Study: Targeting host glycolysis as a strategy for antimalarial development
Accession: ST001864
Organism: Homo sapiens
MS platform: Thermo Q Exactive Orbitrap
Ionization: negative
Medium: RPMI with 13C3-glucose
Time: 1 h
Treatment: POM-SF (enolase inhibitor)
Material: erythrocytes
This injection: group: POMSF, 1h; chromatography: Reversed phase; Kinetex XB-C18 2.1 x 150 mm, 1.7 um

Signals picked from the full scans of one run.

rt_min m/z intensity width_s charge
1.25 477.027 5.3e4 8 -
1.25 133.040 5.3e4 10 -
1.26 131.081 4.8e5 17 -
1.26 113.023 3.3e5 10 -
1.26 291.007 2.6e5 10 -
1.26 60.016 1.9e5 16 -
1.26 312.926 1.3e5 14 -
1.26 116.919 1.1e5 9 -
1.26 356.908 9.8e4 7 -
1.26 269.013 9.8e4 15 -
1.26 288.882 9.5e4 10 -
1.26 380.953 9.1e4 8 -
1.26 250.860 8.3e4 6 -
1.26 476.932 7.9e4 10 -
1.26 332.864 7.2e4 9 -
1.26 176.927 6.7e4 5 -
1.26 189.040 6.4e4 11 -
1.26 436.914 5.8e4 4 -
1.26 321.080 4.7e4 9 -
1.27 141.015 2.1e7 15 1
1.27 156.990 4.3e6 16 -
1.27 61.016 1.4e6 17 -
1.27 223.019 1.2e6 11 1
1.27 280.978 2.8e5 10 -
1.27 296.952 2.6e5 14 -
1.27 378.955 1.9e5 10 -
1.27 387.026 1.4e5 5 -
1.27 362.981 1.2e5 7 -
1.27 274.887 9.4e4 9 -
1.27 200.972 9.2e4 13 -
1.27 258.984 8.4e4 10 -
1.27 213.085 8.4e4 6 -
1.27 372.882 8.4e4 10 -
1.27 396.926 7.7e4 10 -
1.27 144.972 7.4e4 16 -
1.27 410.903 6.4e4 8 -
1.27 454.885 5.9e4 3 -
1.27 433.045 5.0e4 9 -
1.27 156.026 4.2e4 9 -
1.27 352.945 4.2e4 3 -
